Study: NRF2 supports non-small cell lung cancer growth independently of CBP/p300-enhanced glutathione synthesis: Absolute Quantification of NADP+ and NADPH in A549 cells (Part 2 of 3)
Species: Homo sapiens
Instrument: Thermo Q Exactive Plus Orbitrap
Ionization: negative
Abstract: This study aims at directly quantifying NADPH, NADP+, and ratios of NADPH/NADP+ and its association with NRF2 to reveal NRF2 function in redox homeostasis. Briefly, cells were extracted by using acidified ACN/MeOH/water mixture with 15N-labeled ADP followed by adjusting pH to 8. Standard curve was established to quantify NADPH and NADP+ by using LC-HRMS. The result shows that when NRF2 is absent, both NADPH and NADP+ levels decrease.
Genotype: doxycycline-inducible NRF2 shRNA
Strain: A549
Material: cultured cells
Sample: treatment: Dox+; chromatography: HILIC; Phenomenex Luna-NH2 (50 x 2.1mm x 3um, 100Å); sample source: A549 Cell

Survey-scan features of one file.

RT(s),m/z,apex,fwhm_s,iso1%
122,172.098,1.9e5,5,-
122,116.929,1.4e5,70,-
122,172.082,2.3e5,4,-
123,73.030,4.4e5,4,-
123,310.902,6.3e4,8,-
123,78.959,4.0e5,2,-
123,207.070,2.2e5,77,-
123,217.024,9.5e4,30,-
123,141.012,3.8e5,6,-
123,292.892,1.4e5,8,-
123,130.088,1.2e5,54,-
124,173.958,7.3e5,32,-
124,289.116,1.7e5,9,-
124,80.965,8.9e4,12,-
124,94.981,1.1e6,7,-
124,203.023,4.2e5,34,-
124,359.015,2.5e5,31,24
124,523.329,9.2e4,18,-
125,89.025,3.8e5,33,-
125,387.118,1.0e5,4,-
125,76.970,4.3e5,3,-
125,236.992,1.7e5,32,-
125,189.008,8.5e4,8,-
125,362.978,7.5e4,5,-
125,537.344,7.0e4,13,-
125,133.051,7.0e4,56,-
125,498.038,1.4e5,3,-
125,408.036,9.0e4,6,-
125,119.017,8.0e4,33,-
126,122.986,2.5e5,4,-
126,179.056,2.2e5,26,-
126,225.065,2.0e5,5,-
126,489.144,1.6e5,5,28
126,406.086,1.2e5,4,-
126,340.057,1.0e5,5,-
126,178.973,8.6e4,2,-
126,96.970,6.5e4,6,-
126,587.112,6.4e4,3,-
126,324.083,8.2e5,4,10
126,400.069,4.8e5,4,13
126,195.051,3.0e5,16,-
126,193.054,2.2e5,33,-
126,497.313,2.1e5,39,26
126,310.068,1.6e5,3,-
126,419.282,1.6e5,14,-
126,160.008,1.6e5,16,-
126,511.125,1.5e5,4,-
126,280.974,1.1e5,4,-
126,425.147,1.1e5,3,-
126,449.292,1.0e5,5,-
126,580.041,8.3e4,5,-
126,386.054,8.3e4,4,-
126,468.287,7.9e4,14,-
126,177.034,7.6e4,9,-
126,428.068,7.4e4,5,-
126,80.965,7.2e4,3,-
126,514.304,7.0e4,5,-
126,202.997,6.7e4,7,-
126,145.062,6.6e4,3,-
126,94.981,1.3e6,6,-
126,76.970,4.0e5,3,-
126,511.329,3.4e5,32,30
126,285.101,2.7e5,82,15
126,422.051,2.5e5,5,-
126,128.036,1.8e5,5,-
126,504.055,1.6e5,4,-
126,482.073,8.0e4,5,-
126,141.012,3.9e5,11,-
126,306.106,6.4e4,4,-
127,271.086,4.3e5,72,-
127,273.093,2.8e5,14,-
127,433.297,1.9e5,18,-
127,73.030,4.8e5,5,-
127,288.066,4.8e5,15,-
127,202.027,3.1e5,33,-
127,390.029,1.4e5,17,-
127,406.040,8.0e4,13,-
127,202.978,7.4e4,4,-
128,308.082,6.5e5,15,-
128,329.063,4.4e5,17,-
128,157.036,1.1e5,20,-
128,388.067,7.6e4,10,-
128,149.046,6.9e4,20,-
129,344.023,8.0e4,12,-
129,78.959,1.1e6,3,-
129,562.035,1.1e5,15,-
129,404.045,1.7e6,15,14
129,73.030,4.9e5,6,-
129,76.970,4.6e5,2,-
129,486.049,4.3e5,17,-
129,254.079,4.1e5,14,-
129,350.041,3.9e5,18,14
129,112.986,3.5e5,60,-
129,330.054,1.9e5,13,-
129,228.099,1.9e5,15,-
129,143.047,1.8e5,13,-
129,76.521,1.3e5,14,-
129,366.014,1.0e5,15,-
129,158.046,9.6e4,47,-
129,202.978,6.8e4,16,-
130,84.951,1.0e6,2,-
130,344.033,4.1e5,16,-
130,210.089,2.6e5,13,-
130,128.036,1.9e5,3,-
130,426.026,1.3e5,12,-
130,432.044,1.1e5,20,-
130,216.980,7.2e4,11,-
130,155.947,1.1e6,14,-
130,309.085,7.8e4,10,-
131,472.032,7.0e4,6,-
131,289.070,6.9e4,11,-
131,568.052,6.6e4,11,-
131,613.161,6.2e4,13,-
131,84.952,9.8e5,3,-
131,136.992,8.5e4,104,-
131,306.106,7.2e4,10,-
131,203.030,6.5e4,19,-
132,141.013,3.3e5,7,-
132,256.919,8.8e4,22,-
132,487.051,6.8e4,13,-
132,260.089,6.3e4,17,-
132,176.043,1.5e5,51,-
132,590.034,8.0e4,10,-
132,241.060,4.7e5,4,-
132,83.025,3.1e5,51,-
132,508.030,1.0e5,16,-
133,410.062,1.8e5,19,-
133,263.041,1.2e5,5,-
134,94.981,1.0e6,3,-
134,172.082,2.0e5,12,-
134,240.099,1.6e5,20,-
134,318.077,6.7e5,21,-
134,155.947,1.2e6,4,-
134,136.937,4.6e5,6,-
134,208.935,4.6e5,74,-
134,210.932,1.9e5,70,-
134,196.109,1.5e5,19,-
134,247.041,1.4e5,25,-
135,71.014,7.1e4,12,-
135,84.952,1.1e6,5,-
135,76.970,3.9e5,3,-
135,172.950,6.3e4,5,-
135,154.941,8.8e4,7,-
135,80.965,7.3e4,19,-
136,274.087,2.7e5,19,-
137,73.030,4.7e5,3,-
137,235.954,1.1e5,60,-
137,172.081,2.0e5,8,-
137,319.080,8.9e4,14,-
138,173.958,8.7e5,11,-
138,217.020,1.1e5,20,-
138,61.021,9.4e4,6,-
139,94.981,1.1e6,2,-
140,140.012,1.5e5,3,-
140,306.058,1.2e5,6,-
140,128.036,9.0e4,10,-
140,172.951,6.5e4,7,-
141,78.966,8.4e4,37,-
141,306.062,8.3e4,3,-
142,154.954,7.9e4,2,-
142,155.947,1.3e6,3,-
142,132.982,8.7e5,4,-
142,172.081,1.9e5,6,-
143,154.028,3.7e5,6,-
143,71.014,6.9e4,7,-
144,155.947,1.3e6,2,-
145,173.958,8.6e5,6,-
145,96.977,3.9e5,62,-
145,98.972,9.3e4,17,-
145,99.007,3.2e5,43,-
146,155.947,1.3e6,3,-
147,94.981,1.1e6,3,-
147,76.970,3.7e5,2,-
147,172.082,1.7e5,7,-
148,76.970,3.5e5,1,-
148,175.043,1.9e6,8,-
148,155.947,1.5e6,6,-
148,173.958,9.4e5,4,-
148,71.014,7.6e4,1,-
149,132.982,8.0e5,10,3
150,76.970,3.8e5,3,-
151,172.952,7.0e4,3,-
151,216.983,6.5e4,8,-
153,84.951,6.9e5,4,-
153,76.970,3.8e5,4,-
153,71.014,8.1e4,5,-
153,94.981,1.1e6,10,-
154,175.043,2.0e6,4,-
154,155.947,1.6e6,4,-
155,172.951,7.8e4,18,-
156,71.014,8.1e4,3,-
156,84.952,5.7e5,2,-
156,154.941,1.1e5,16,-
157,156.057,1.9e6,4,-
158,76.970,3.5e5,4,-
158,485.313,1.1e5,47,-
158,175.043,1.8e6,1,-
158,155.947,1.7e6,3,-
159,94.981,1.1e6,2,-
160,156.057,1.8e6,2,-
